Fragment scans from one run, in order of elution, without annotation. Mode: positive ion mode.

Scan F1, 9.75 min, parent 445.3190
145.106 [100%]
91.059 [81%]
95.089 [78%]
105.074 [78%]
119.090 [70%]
93.074 [64%]
143.090 [62%]
159.124 [59%]
195.123 [58%]
131.089 [56%]
107.091 [52%]
167.092 [51%]
157.107 [50%]
79.057 [49%]
129.075 [46%]
183.124 [46%]
171.123 [44%]
133.108 [44%]
155.090 [43%]
209.140 [42%]
169.109 [41%]
135.122 [40%]

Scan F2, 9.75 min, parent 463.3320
105.074 [100%]
143.090 [99%]
145.106 [84%]
119.090 [80%]
91.059 [68%]
93.074 [61%]
131.093 [60%]
183.124 [59%]
157.107 [52%]
211.156 [47%]
185.133 [46%]
117.075 [44%]
107.089 [43%]
159.124 [38%]
129.075 [37%]
181.107 [36%]
195.121 [36%]
147.122 [34%]
197.135 [34%]
133.106 [31%]
128.069 [29%]
171.119 [29%]

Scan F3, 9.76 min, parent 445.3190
93.072 [100%]
105.074 [91%]
133.108 [89%]
91.060 [74%]
181.106 [74%]
131.090 [73%]
145.106 [72%]
185.138 [69%]
183.122 [66%]
95.088 [63%]
143.090 [61%]
117.074 [49%]
171.122 [45%]
157.106 [41%]
79.058 [41%]
159.122 [38%]
155.090 [38%]
129.073 [38%]
128.068 [37%]
211.153 [34%]
119.091 [34%]
107.087 [31%]

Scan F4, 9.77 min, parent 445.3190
105.074 [100%]
145.106 [94%]
131.093 [65%]
119.090 [56%]
93.074 [54%]
133.104 [53%]
143.090 [50%]
183.121 [49%]
91.059 [48%]
95.089 [47%]
147.124 [41%]
197.139 [36%]
195.121 [33%]
129.076 [33%]
155.088 [32%]
171.122 [32%]
153.070 [30%]
185.140 [29%]
181.110 [28%]
167.092 [28%]
81.070 [27%]
117.071 [27%]

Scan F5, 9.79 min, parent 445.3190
145.104 [100%]
105.075 [84%]
93.074 [61%]
91.059 [56%]
157.108 [55%]
131.091 [46%]
119.092 [42%]
169.106 [39%]
181.107 [36%]
159.121 [35%]
133.107 [35%]
143.089 [35%]
95.090 [33%]
155.090 [32%]
129.074 [29%]
117.075 [28%]
197.135 [28%]
209.142 [28%]
185.133 [27%]
109.104 [26%]
223.151 [23%]
135.124 [22%]

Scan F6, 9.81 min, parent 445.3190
105.074 [100%]
119.090 [85%]
145.106 [83%]
91.059 [69%]
197.139 [69%]
117.074 [61%]
131.090 [59%]
133.105 [56%]
143.090 [52%]
93.073 [49%]
141.076 [48%]
95.089 [43%]
128.065 [39%]
129.074 [38%]
169.108 [36%]
155.090 [33%]
107.089 [32%]
195.124 [32%]
209.138 [31%]
278.221 [31%]
171.122 [29%]
142.085 [28%]

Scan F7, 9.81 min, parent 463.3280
105.075 [100%]
145.107 [89%]
131.091 [67%]
91.059 [66%]
197.139 [62%]
169.108 [55%]
119.089 [50%]
143.092 [40%]
155.090 [40%]
107.091 [40%]
171.123 [39%]
183.123 [38%]
117.075 [36%]
159.121 [30%]
199.155 [29%]
93.075 [29%]
129.077 [27%]
95.088 [26%]
133.106 [26%]
195.123 [26%]
157.109 [24%]
211.157 [21%]

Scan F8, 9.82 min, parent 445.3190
145.106 [100%]
119.089 [99%]
105.075 [98%]
93.075 [83%]
131.089 [73%]
91.058 [71%]
197.141 [63%]
107.090 [61%]
155.091 [58%]
143.092 [56%]
195.123 [54%]
129.075 [53%]
159.120 [50%]
117.077 [47%]
157.105 [46%]
169.105 [46%]
171.125 [40%]
170.106 [39%]
141.074 [39%]
183.123 [38%]
185.138 [38%]
79.059 [35%]

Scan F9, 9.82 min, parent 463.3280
105.073 [100%]
145.106 [89%]
119.091 [77%]
157.106 [67%]
147.121 [60%]
91.059 [59%]
143.091 [57%]
155.099 [55%]
133.105 [53%]
197.139 [47%]
131.092 [41%]
93.076 [39%]
107.090 [39%]
95.089 [38%]
117.073 [36%]
129.075 [35%]
181.109 [34%]
185.142 [33%]
130.083 [32%]
159.124 [31%]
171.124 [31%]
211.154 [29%]

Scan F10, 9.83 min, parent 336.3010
165.133 [100%]
72.049 [59%]
95.090 [47%]
107.092 [36%]
93.071 [36%]
81.072 [35%]
105.071 [35%]
91.060 [32%]
77.044 [31%]
109.071 [31%]
88.078 [30%]
273.233 [24%]
145.102 [23%]
125.100 [22%]
100.079 [22%]
83.088 [20%]
147.129 [17%]
142.128 [15%]
97.073 [15%]
114.096 [15%]
97.106 [14%]
135.122 [14%]

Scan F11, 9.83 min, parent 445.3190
105.075 [100%]
91.058 [69%]
145.106 [64%]
119.089 [60%]
143.089 [56%]
207.122 [49%]
93.074 [47%]
107.091 [45%]
157.105 [42%]
133.107 [39%]
131.091 [36%]
181.106 [34%]
95.090 [33%]
155.089 [32%]
197.138 [30%]
169.100 [28%]
195.123 [27%]
81.075 [27%]
171.122 [27%]
185.138 [25%]
210.136 [25%]
129.073 [24%]

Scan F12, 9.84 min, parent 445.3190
183.121 [100%]
91.059 [96%]
105.073 [66%]
107.091 [64%]
145.107 [59%]
133.105 [53%]
119.089 [50%]
93.073 [46%]
131.094 [44%]
156.094 [42%]
77.041 [42%]
143.092 [41%]
81.074 [38%]
157.106 [37%]
169.107 [37%]
147.122 [32%]
209.141 [31%]
195.124 [30%]
117.074 [30%]
95.088 [30%]
129.074 [28%]
171.124 [28%]

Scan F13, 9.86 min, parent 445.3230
105.074 [100%]
93.073 [94%]
119.091 [78%]
131.092 [76%]
145.108 [66%]
133.106 [61%]
157.106 [58%]
107.088 [56%]
183.121 [48%]
91.057 [47%]
159.121 [45%]
143.090 [42%]
195.123 [41%]
155.092 [36%]
185.142 [33%]
95.090 [32%]
129.076 [31%]
171.122 [31%]
81.074 [31%]
115.058 [31%]
117.073 [31%]
169.110 [30%]

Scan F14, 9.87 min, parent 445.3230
105.074 [100%]
145.106 [97%]
91.057 [89%]
143.091 [82%]
131.091 [68%]
93.074 [64%]
119.089 [55%]
195.123 [54%]
155.090 [53%]
129.073 [51%]
79.057 [47%]
159.124 [40%]
117.074 [40%]
107.090 [35%]
157.109 [34%]
109.104 [32%]
171.123 [32%]
181.114 [28%]
197.143 [27%]
193.108 [27%]
133.105 [27%]
95.089 [26%]

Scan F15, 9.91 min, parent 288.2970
88.078 [100%]
106.091 [91%]
249.079 [35%]
70.070 [28%]
121.079 [27%]
119.087 [24%]
84.045 [19%]
140.952 [18%]
150.071 [17%]
249.001 [17%]
235.159 [16%]
129.076 [14%]
143.088 [14%]
156.966 [14%]
176.985 [14%]
254.927 [14%]
270.283 [14%]
108.099 [14%]
194.998 [13%]
158.967 [12%]
250.988 [12%]
53.073 [12%]

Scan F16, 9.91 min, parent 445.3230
157.107 [100%]
105.073 [86%]
93.074 [77%]
159.122 [77%]
143.092 [76%]
145.106 [75%]
131.089 [71%]
171.121 [70%]
119.088 [63%]
91.057 [60%]
147.123 [58%]
181.108 [58%]
197.138 [57%]
129.074 [55%]
107.091 [52%]
133.106 [48%]
169.106 [45%]
117.076 [45%]
195.120 [45%]
95.091 [44%]
183.122 [44%]
406.118 [36%]

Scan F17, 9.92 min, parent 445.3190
105.075 [100%]
91.058 [88%]
93.075 [72%]
145.107 [67%]
119.091 [55%]
183.123 [52%]
143.093 [51%]
131.089 [47%]
169.107 [47%]
133.105 [42%]
157.103 [35%]
155.092 [34%]
95.091 [32%]
181.105 [29%]
209.140 [28%]
385.295 [27%]
235.152 [26%]
154.093 [25%]
167.090 [24%]
197.137 [23%]
170.118 [23%]
159.123 [21%]

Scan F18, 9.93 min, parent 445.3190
145.107 [100%]
105.074 [91%]
93.074 [72%]
119.090 [72%]
107.090 [57%]
133.108 [52%]
157.108 [52%]
131.091 [49%]
169.107 [43%]
155.090 [42%]
183.122 [42%]
117.073 [38%]
171.122 [37%]
143.090 [37%]
185.141 [35%]
195.124 [35%]
181.108 [34%]
159.122 [33%]
199.149 [30%]
91.059 [27%]
121.105 [27%]
128.064 [26%]

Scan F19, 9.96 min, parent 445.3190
131.087 [100%]
105.074 [99%]
143.089 [89%]
145.104 [75%]
93.073 [72%]
91.059 [68%]
119.091 [62%]
77.041 [59%]
107.091 [56%]
157.106 [54%]
159.122 [53%]
221.136 [45%]
117.075 [42%]
95.089 [41%]
155.090 [41%]
181.108 [40%]
183.120 [40%]
133.103 [37%]
199.155 [31%]
81.073 [30%]
129.077 [30%]
305.233 [30%]

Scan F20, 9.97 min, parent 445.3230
105.074 [100%]
145.105 [62%]
131.090 [53%]
143.093 [51%]
119.090 [51%]
93.074 [49%]
133.105 [47%]
107.090 [46%]
195.124 [43%]
169.108 [42%]
91.058 [41%]
95.091 [36%]
117.073 [32%]
223.156 [32%]
183.125 [31%]
209.144 [30%]
181.105 [29%]
157.106 [28%]
129.077 [25%]
237.161 [25%]
171.123 [19%]
155.096 [19%]

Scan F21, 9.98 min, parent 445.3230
145.105 [100%]
105.076 [88%]
91.059 [80%]
131.091 [78%]
209.136 [72%]
143.089 [69%]
169.106 [64%]
183.127 [64%]
93.074 [60%]
95.090 [60%]
157.106 [59%]
195.124 [51%]
185.139 [48%]
155.089 [44%]
171.121 [43%]
128.067 [37%]
119.091 [36%]
185.122 [36%]
163.080 [35%]
193.108 [33%]
79.056 [32%]
159.126 [31%]

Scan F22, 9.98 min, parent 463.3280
105.074 [100%]
93.075 [66%]
91.059 [63%]
145.107 [60%]
119.089 [54%]
159.121 [52%]
157.108 [49%]
131.088 [47%]
143.092 [47%]
183.124 [46%]
169.106 [45%]
209.135 [41%]
117.074 [40%]
181.110 [38%]
133.108 [36%]
185.135 [35%]
199.156 [29%]
107.091 [28%]
197.140 [28%]
142.081 [27%]
147.121 [26%]
171.121 [24%]

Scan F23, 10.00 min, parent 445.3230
143.090 [100%]
131.089 [85%]
145.107 [81%]
91.058 [64%]
105.075 [62%]
159.122 [60%]
119.089 [58%]
181.109 [51%]
157.105 [51%]
107.089 [46%]
133.108 [43%]
183.123 [40%]
197.139 [39%]
93.073 [39%]
117.075 [38%]
195.126 [38%]
221.136 [37%]
129.074 [36%]
141.073 [32%]
142.081 [30%]
185.135 [29%]
79.058 [27%]

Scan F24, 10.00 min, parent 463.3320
105.074 [100%]
93.074 [87%]
91.058 [76%]
119.090 [61%]
171.120 [56%]
131.091 [52%]
143.092 [50%]
129.075 [49%]
107.091 [41%]
183.124 [39%]
197.137 [39%]
145.103 [38%]
159.123 [35%]
133.107 [34%]
95.090 [34%]
185.140 [33%]
155.090 [33%]
211.154 [33%]
209.140 [29%]
157.105 [26%]
117.073 [25%]
169.110 [22%]

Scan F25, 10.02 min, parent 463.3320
105.075 [100%]
91.059 [68%]
145.103 [50%]
93.074 [46%]
119.089 [41%]
131.090 [37%]
155.088 [31%]
171.122 [30%]
143.092 [30%]
129.073 [29%]
157.106 [28%]
183.124 [28%]
169.105 [26%]
117.074 [22%]
95.091 [22%]
185.139 [22%]
133.107 [21%]
153.073 [20%]
141.074 [19%]
121.104 [19%]
159.123 [19%]
81.073 [19%]

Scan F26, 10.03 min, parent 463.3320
105.074 [100%]
93.074 [99%]
119.090 [87%]
145.107 [67%]
155.090 [64%]
143.092 [61%]
95.091 [58%]
91.059 [57%]
131.090 [51%]
183.126 [50%]
157.104 [40%]
117.074 [38%]
199.155 [38%]
133.108 [37%]
159.123 [36%]
171.123 [36%]
169.108 [34%]
185.136 [33%]
107.089 [33%]
211.153 [31%]
97.070 [31%]
141.075 [30%]

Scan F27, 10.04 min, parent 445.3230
91.058 [100%]
93.074 [76%]
145.107 [69%]
105.074 [65%]
143.090 [58%]
131.089 [58%]
155.092 [56%]
157.108 [52%]
119.092 [49%]
117.072 [41%]
195.123 [39%]
95.090 [37%]
159.123 [36%]
209.139 [35%]
171.124 [34%]
169.107 [32%]
197.137 [32%]
183.121 [32%]
141.074 [28%]
107.091 [28%]
121.105 [27%]
252.955 [26%]

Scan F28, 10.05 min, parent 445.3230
105.074 [100%]
145.107 [83%]
157.108 [70%]
93.072 [65%]
183.123 [56%]
95.090 [49%]
133.106 [47%]
237.170 [43%]
197.140 [41%]
159.120 [40%]
195.126 [39%]
209.138 [39%]
131.091 [37%]
129.075 [35%]
143.091 [34%]
107.089 [31%]
179.091 [31%]
171.120 [30%]
169.104 [30%]
81.073 [28%]
184.130 [26%]
117.072 [25%]

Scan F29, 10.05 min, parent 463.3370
105.074 [100%]
145.108 [99%]
91.059 [88%]
131.091 [82%]
119.089 [74%]
93.074 [73%]
171.121 [69%]
159.123 [69%]
143.091 [55%]
107.089 [53%]
121.105 [51%]
157.108 [50%]
195.125 [46%]
155.092 [46%]
183.118 [44%]
181.109 [42%]
129.077 [38%]
141.074 [37%]
133.106 [34%]
117.072 [32%]
142.085 [32%]
211.153 [30%]

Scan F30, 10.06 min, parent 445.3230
105.075 [100%]
145.106 [97%]
143.090 [86%]
119.088 [82%]
157.106 [70%]
93.076 [69%]
197.137 [64%]
91.058 [59%]
183.127 [51%]
128.065 [48%]
107.090 [48%]
155.088 [47%]
171.122 [47%]
147.122 [45%]
131.087 [40%]
169.106 [40%]
129.075 [35%]
81.074 [33%]
159.119 [30%]
209.146 [28%]
151.078 [27%]
199.154 [27%]

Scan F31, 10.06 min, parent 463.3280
105.075 [100%]
91.058 [83%]
131.090 [67%]
185.138 [67%]
143.090 [67%]
157.105 [67%]
119.091 [60%]
93.074 [59%]
171.121 [59%]
169.106 [58%]
145.106 [52%]
107.089 [45%]
117.075 [42%]
133.107 [40%]
155.089 [40%]
159.125 [39%]
95.088 [37%]
141.075 [31%]
183.123 [31%]
193.108 [29%]
195.122 [29%]
197.140 [29%]

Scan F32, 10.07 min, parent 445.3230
105.073 [100%]
145.105 [87%]
91.059 [84%]
95.089 [77%]
143.089 [76%]
119.090 [55%]
183.122 [54%]
107.091 [54%]
185.134 [52%]
93.074 [50%]
131.090 [47%]
129.073 [45%]
161.140 [44%]
237.169 [44%]
223.159 [42%]
133.106 [41%]
117.075 [40%]
157.109 [39%]
208.124 [38%]
197.139 [36%]
171.123 [34%]
207.122 [34%]

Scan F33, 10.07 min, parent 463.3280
105.075 [100%]
145.103 [93%]
119.090 [67%]
91.058 [59%]
183.115 [51%]
143.092 [49%]
157.107 [49%]
107.088 [47%]
197.140 [44%]
93.073 [44%]
199.152 [39%]
131.090 [37%]
169.105 [37%]
117.074 [35%]
171.120 [34%]
181.109 [32%]
159.122 [30%]
185.135 [30%]
133.114 [27%]
129.075 [26%]
95.091 [24%]
79.059 [24%]

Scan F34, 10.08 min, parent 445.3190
105.073 [100%]
145.108 [73%]
131.090 [46%]
93.073 [41%]
119.092 [40%]
159.123 [39%]
181.105 [38%]
147.120 [34%]
91.060 [34%]
445.318 [34%]
143.089 [33%]
107.092 [32%]
155.092 [30%]
235.154 [29%]
133.106 [27%]
209.141 [26%]
211.158 [26%]
157.107 [26%]
195.127 [25%]
95.089 [25%]
128.069 [23%]
183.125 [22%]

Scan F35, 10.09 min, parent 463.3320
105.074 [100%]
145.106 [52%]
91.060 [40%]
117.074 [36%]
157.106 [36%]
185.137 [32%]
143.090 [32%]
119.089 [32%]
184.125 [30%]
93.073 [30%]
131.090 [30%]
225.171 [29%]
171.120 [28%]
107.089 [28%]
197.136 [28%]
129.074 [26%]
133.104 [25%]
183.121 [25%]
155.090 [25%]
169.105 [24%]
95.090 [24%]
159.127 [21%]

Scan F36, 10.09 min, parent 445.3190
105.073 [100%]
131.090 [62%]
93.073 [62%]
145.107 [60%]
195.124 [53%]
119.090 [46%]
143.092 [44%]
169.106 [42%]
129.072 [41%]
219.126 [38%]
209.137 [37%]
157.106 [37%]
117.074 [34%]
133.107 [34%]
181.107 [33%]
91.058 [30%]
171.123 [27%]
406.121 [25%]
155.087 [25%]
197.138 [25%]
159.124 [24%]
95.090 [24%]

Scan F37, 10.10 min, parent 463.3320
105.076 [100%]
119.091 [96%]
91.059 [71%]
107.091 [63%]
131.092 [57%]
145.106 [56%]
157.107 [54%]
143.091 [52%]
93.074 [45%]
169.104 [44%]
95.088 [43%]
155.092 [43%]
185.139 [42%]
159.122 [41%]
181.107 [39%]
199.151 [36%]
197.139 [33%]
183.120 [33%]
235.156 [31%]
195.120 [28%]
141.077 [28%]
142.081 [27%]

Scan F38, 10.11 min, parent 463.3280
105.074 [100%]
143.090 [80%]
145.105 [71%]
119.089 [70%]
133.105 [65%]
93.074 [58%]
91.058 [56%]
155.089 [53%]
159.120 [51%]
131.090 [50%]
157.106 [46%]
169.108 [44%]
171.121 [40%]
129.073 [38%]
107.092 [35%]
195.124 [32%]
197.138 [28%]
121.070 [25%]
223.150 [25%]
199.152 [24%]
185.138 [24%]
221.135 [24%]

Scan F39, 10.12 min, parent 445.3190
105.074 [100%]
145.106 [96%]
197.139 [91%]
93.074 [90%]
159.123 [83%]
131.088 [79%]
91.057 [76%]
119.091 [70%]
133.105 [56%]
195.124 [55%]
143.090 [53%]
169.105 [52%]
209.140 [43%]
183.122 [42%]
170.109 [42%]
157.104 [41%]
263.182 [41%]
107.089 [38%]
185.143 [38%]
235.159 [38%]
142.082 [37%]
117.072 [35%]

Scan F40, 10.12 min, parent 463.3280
91.059 [100%]
105.074 [99%]
157.106 [73%]
119.089 [68%]
145.105 [63%]
197.139 [59%]
107.090 [52%]
185.140 [52%]
131.091 [52%]
133.103 [49%]
155.091 [47%]
195.123 [46%]
93.075 [40%]
171.124 [38%]
117.075 [35%]
159.124 [34%]
211.157 [29%]
129.073 [29%]
95.090 [27%]
130.081 [24%]
183.122 [24%]
182.118 [22%]

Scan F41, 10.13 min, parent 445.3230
93.074 [100%]
105.074 [95%]
195.123 [78%]
133.104 [72%]
95.089 [71%]
145.104 [66%]
131.091 [60%]
119.090 [58%]
171.120 [57%]
223.146 [55%]
79.058 [55%]
183.121 [52%]
117.074 [49%]
143.089 [49%]
169.108 [48%]
157.107 [48%]
159.122 [40%]
91.060 [38%]
155.092 [37%]
211.157 [32%]
147.126 [28%]
187.154 [28%]

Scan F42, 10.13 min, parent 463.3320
131.091 [100%]
93.074 [96%]
105.075 [94%]
143.091 [92%]
91.059 [86%]
145.105 [82%]
119.089 [81%]
107.089 [75%]
171.119 [74%]
133.107 [73%]
128.068 [61%]
157.106 [61%]
183.122 [56%]
129.073 [53%]
155.091 [46%]
185.140 [44%]
169.109 [43%]
147.121 [42%]
223.154 [38%]
195.119 [38%]
141.073 [37%]
211.157 [35%]

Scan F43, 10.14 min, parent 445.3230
145.105 [100%]
157.103 [94%]
91.060 [91%]
105.076 [91%]
143.092 [84%]
93.074 [78%]
129.071 [74%]
209.136 [74%]
119.091 [73%]
107.090 [66%]
95.089 [64%]
131.090 [64%]
183.124 [53%]
147.120 [53%]
223.160 [47%]
195.122 [46%]
169.111 [45%]
155.090 [41%]
167.088 [39%]
128.069 [33%]
171.124 [33%]
199.151 [31%]

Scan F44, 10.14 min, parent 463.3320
91.058 [100%]
105.074 [97%]
143.092 [91%]
197.138 [84%]
145.106 [84%]
131.089 [64%]
95.088 [59%]
157.106 [57%]
185.138 [56%]
183.124 [47%]
107.091 [46%]
128.065 [38%]
155.087 [36%]
119.092 [35%]
209.144 [34%]
171.125 [33%]
93.074 [32%]
117.074 [32%]
173.138 [32%]
169.106 [32%]
181.105 [32%]
211.157 [31%]

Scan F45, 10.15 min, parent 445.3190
105.076 [100%]
119.089 [70%]
131.091 [63%]
117.074 [60%]
145.106 [58%]
107.089 [56%]
143.090 [48%]
169.107 [46%]
93.074 [46%]
159.123 [46%]
185.135 [45%]
157.107 [45%]
121.107 [43%]
91.058 [41%]
237.167 [39%]
209.136 [37%]
133.106 [37%]
79.058 [33%]
155.091 [32%]
197.140 [31%]
171.124 [28%]
183.123 [26%]

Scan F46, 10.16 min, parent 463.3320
145.105 [100%]
119.090 [89%]
91.059 [86%]
131.091 [84%]
93.074 [77%]
117.074 [75%]
169.109 [69%]
105.073 [67%]
133.104 [66%]
143.090 [64%]
171.121 [56%]
157.109 [54%]
195.118 [52%]
185.140 [44%]
135.120 [43%]
159.124 [42%]
209.140 [37%]
194.114 [36%]
183.123 [35%]
155.094 [35%]
221.139 [34%]
147.120 [32%]

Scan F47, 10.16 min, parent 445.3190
105.074 [100%]
145.105 [84%]
133.106 [63%]
93.074 [62%]
117.074 [59%]
131.089 [51%]
119.090 [51%]
159.124 [49%]
197.137 [47%]
143.090 [47%]
91.058 [46%]
183.119 [44%]
81.076 [43%]
237.168 [40%]
195.123 [40%]
171.122 [38%]
209.139 [38%]
155.092 [37%]
95.087 [36%]
147.120 [35%]
169.102 [34%]
107.088 [33%]

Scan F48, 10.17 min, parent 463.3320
105.074 [100%]
145.105 [81%]
143.090 [69%]
91.058 [59%]
93.073 [57%]
119.091 [55%]
183.121 [50%]
131.090 [50%]
159.124 [40%]
157.106 [39%]
195.125 [39%]
181.107 [37%]
107.089 [36%]
185.136 [36%]
169.108 [34%]
197.137 [33%]
81.073 [31%]
129.073 [30%]
221.141 [29%]
133.105 [28%]
223.153 [27%]
155.090 [26%]

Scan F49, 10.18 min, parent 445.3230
105.074 [100%]
143.090 [88%]
183.122 [57%]
95.089 [54%]
93.074 [53%]
131.089 [48%]
117.075 [42%]
157.105 [41%]
119.091 [40%]
155.093 [37%]
195.125 [34%]
171.123 [33%]
133.104 [33%]
159.125 [33%]
145.105 [31%]
91.057 [31%]
129.073 [29%]
211.158 [27%]
181.105 [27%]
141.075 [25%]
169.105 [24%]
223.155 [23%]

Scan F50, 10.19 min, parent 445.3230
143.091 [100%]
91.058 [98%]
105.073 [81%]
119.090 [77%]
131.089 [71%]
93.071 [62%]
145.106 [57%]
133.106 [51%]
95.088 [49%]
181.109 [44%]
107.088 [42%]
169.108 [42%]
117.073 [40%]
197.138 [38%]
129.071 [38%]
157.109 [37%]
155.090 [37%]
195.122 [36%]
173.133 [36%]
445.318 [33%]
106.076 [32%]
180.097 [32%]

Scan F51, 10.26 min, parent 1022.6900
338.239 [100%]
356.253 [98%]
227.183 [96%]
469.336 [91%]
199.186 [80%]
328.193 [79%]
441.278 [73%]
86.100 [67%]
451.329 [54%]
685.465 [50%]
582.424 [47%]
342.210 [45%]
201.130 [44%]
245.195 [33%]
686.470 [33%]
229.125 [30%]
395.274 [29%]
413.289 [26%]
297.193 [26%]
283.209 [25%]
213.164 [22%]
564.411 [22%]

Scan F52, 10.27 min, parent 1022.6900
338.239 [100%]
469.344 [83%]
227.183 [77%]
356.249 [72%]
441.279 [56%]
199.186 [50%]
86.101 [47%]
328.196 [46%]
201.130 [36%]
582.418 [33%]
451.325 [31%]
342.211 [27%]
395.275 [27%]
685.465 [23%]
229.123 [23%]
564.412 [20%]
185.173 [19%]
283.207 [18%]
326.248 [16%]
245.194 [16%]
396.270 [15%]
84.048 [15%]

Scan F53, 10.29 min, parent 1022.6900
227.180 [100%]
356.251 [88%]
469.335 [77%]
338.242 [74%]
86.101 [60%]
451.324 [57%]
441.280 [55%]
199.190 [53%]
342.211 [44%]
328.197 [41%]
183.118 [39%]
582.424 [37%]
229.125 [36%]
685.471 [35%]
201.129 [34%]
470.343 [32%]
297.188 [30%]
283.211 [29%]
471.278 [28%]
455.290 [22%]
360.216 [22%]
296.209 [22%]

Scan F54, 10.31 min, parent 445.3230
145.104 [100%]
107.089 [60%]
169.108 [60%]
105.074 [59%]
155.090 [54%]
181.104 [48%]
143.091 [47%]
131.093 [46%]
93.074 [45%]
119.091 [43%]
195.123 [40%]
199.155 [36%]
91.061 [34%]
183.123 [31%]
95.089 [30%]
128.066 [29%]
157.104 [28%]
171.121 [28%]
185.138 [26%]
187.155 [25%]
147.121 [25%]
79.057 [25%]

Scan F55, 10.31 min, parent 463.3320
143.091 [100%]
145.107 [87%]
119.090 [65%]
91.059 [57%]
93.073 [56%]
105.073 [52%]
117.075 [49%]
95.088 [46%]
157.106 [45%]
171.121 [45%]
183.124 [44%]
197.137 [39%]
199.155 [38%]
107.089 [34%]
159.122 [34%]
121.107 [32%]
155.089 [28%]
144.094 [28%]
129.075 [28%]
195.120 [27%]
156.101 [26%]
109.110 [26%]

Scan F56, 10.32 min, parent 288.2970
88.079 [100%]
288.296 [62%]
126.139 [54%]
106.091 [33%]
70.071 [12%]
216.103 [9%]
218.115 [9%]
107.094 [7%]
243.098 [7%]
95.084 [6%]
233.043 [6%]
86.070 [6%]
89.079 [6%]
161.104 [6%]
147.123 [6%]
244.265 [6%]
228.118 [5%]
126.170 [5%]
69.071 [5%]
102.094 [5%]
129.074 [5%]
164.931 [5%]

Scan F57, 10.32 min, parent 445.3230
91.057 [100%]
145.105 [96%]
105.074 [90%]
155.092 [76%]
117.076 [73%]
169.104 [73%]
131.090 [71%]
199.154 [66%]
93.075 [64%]
197.142 [59%]
171.121 [58%]
157.102 [56%]
209.141 [53%]
159.123 [53%]
223.153 [51%]
195.123 [50%]
183.124 [50%]
142.082 [49%]
107.087 [47%]
143.092 [44%]
181.108 [43%]
167.093 [42%]

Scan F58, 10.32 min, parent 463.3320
105.073 [100%]
143.090 [99%]
91.057 [83%]
119.090 [72%]
131.091 [71%]
145.106 [70%]
107.089 [60%]
183.120 [53%]
155.090 [50%]
93.075 [50%]
159.122 [46%]
95.090 [42%]
117.074 [42%]
157.104 [41%]
195.125 [40%]
171.120 [39%]
81.073 [32%]
129.075 [30%]
173.137 [29%]
209.137 [27%]
133.107 [27%]
169.105 [25%]

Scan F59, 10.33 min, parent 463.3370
105.073 [100%]
93.073 [47%]
145.106 [47%]
129.072 [41%]
143.090 [38%]
91.059 [37%]
131.090 [37%]
159.122 [35%]
157.105 [31%]
107.091 [30%]
133.105 [30%]
211.155 [28%]
119.092 [28%]
185.137 [24%]
171.122 [22%]
169.105 [22%]
117.077 [22%]
183.124 [21%]
193.103 [21%]
95.090 [21%]
195.121 [21%]
199.155 [21%]

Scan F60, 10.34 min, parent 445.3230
105.076 [100%]
133.102 [73%]
91.058 [67%]
131.090 [61%]
93.074 [53%]
183.121 [48%]
145.106 [47%]
197.137 [47%]
143.091 [44%]
157.106 [44%]
119.090 [40%]
129.075 [36%]
107.091 [35%]
169.107 [34%]
205.099 [34%]
210.146 [31%]
207.118 [29%]
225.166 [27%]
147.123 [27%]
209.140 [27%]
156.099 [27%]
135.122 [27%]
